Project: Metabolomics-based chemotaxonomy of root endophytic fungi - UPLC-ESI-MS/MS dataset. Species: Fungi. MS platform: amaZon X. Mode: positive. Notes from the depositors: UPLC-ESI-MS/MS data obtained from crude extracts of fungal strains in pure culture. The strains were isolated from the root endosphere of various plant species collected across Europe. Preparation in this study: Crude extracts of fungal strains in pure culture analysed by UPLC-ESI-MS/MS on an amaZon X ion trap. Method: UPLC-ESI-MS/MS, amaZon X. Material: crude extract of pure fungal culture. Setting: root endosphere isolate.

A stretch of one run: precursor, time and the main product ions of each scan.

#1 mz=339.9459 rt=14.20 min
{243.1658[999] | 215.1172[463] | 217.1346[449] | 201.1437[405] | 229.1657[401] | 187.0863[400] | 135.1100[365] | 231.1705[360] | 173.0851[335] | 283.1847[329]}

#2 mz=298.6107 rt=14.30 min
{227.1468[999] | 120.8968[942] | 261.2095[620] | 270.2094[437] | 212.9898[353] | 269.2715[321] | 209.2093[311] | 253.9890[221] | 147.1148[189] | 111.0827[182]}

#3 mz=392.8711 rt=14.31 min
{148.9897[999] | 279.0572[290] | 167.0154[260] | 281.1269[203] | 260.7413[124] | 112.9356[95] | 260.0262[93] | 150.0160[76] | 383.0533[53] | 375.3323[51]}

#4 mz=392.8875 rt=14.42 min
{148.9925[999] | 279.0418[429] | 281.0718[399] | 166.9910[154] | 150.0490[100] | 282.1251[91] | 375.2257[84] | 280.0881[72] | 347.1917[61] | 373.1881[53]}

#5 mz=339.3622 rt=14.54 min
{269.1688[999] | 243.1901[314] | 283.1418[275] | 201.1141[232] | 229.1597[214] | 303.2857[203] | 149.1735[190] | 173.1034[176] | 255.1947[174] | 135.0904[161]}

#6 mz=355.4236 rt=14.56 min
{337.3102[999] | 335.2695[172] | 338.2556[158] | 297.3008[150] | 171.0770[115] | 187.1082[114] | 285.2283[105] | 281.2024[100] | 295.2055[99] | 243.1282[87]}

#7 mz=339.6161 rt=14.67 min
{311.2244[999] | 269.1762[619] | 255.2040[490] | 243.1405[462] | 283.2680[360] | 201.1234[281] | 215.1979[237] | 173.1715[217] | 161.0858[208] | 229.1833[202]}

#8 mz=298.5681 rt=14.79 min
{296.0218[999] | 238.0531[604] | 254.2335[540] | 240.2416[500] | 280.1156[455] | 173.1778[445] | 252.9918[402] | 212.8653[252] | 237.2090[242] | 138.0529[232]}

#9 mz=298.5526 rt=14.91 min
{277.0844[999] | 219.0218[608] | 200.0218[583] | 254.7718[510] | 255.3029[484] | 158.2032[324] | 281.1779[250] | 240.2697[191] | 238.1727[82] | 278.2354[79]}

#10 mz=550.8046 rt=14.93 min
{298.3194[999] | 533.3183[183] | 299.2784[117] | 535.4333[101] | 519.2895[89] | 534.3573[88] | 505.3222[57] | 531.5063[54] | 280.0599[52] | 419.3154[52]}

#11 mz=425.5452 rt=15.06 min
{407.2853[999] | 408.2438[293] | 365.0801[261] | 301.1088[173] | 409.2552[168] | 406.3356[143] | 367.1932[114] | 379.0201[107] | 357.1317[107] | 379.3651[101]}

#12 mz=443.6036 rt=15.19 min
{427.2404[999] | 385.2302[267] | 359.1891[243] | 257.1265[196] | 411.2949[171] | 399.2831[128] | 261.0889[90] | 299.1655[85] | 317.2165[73] | 425.2773[67]}
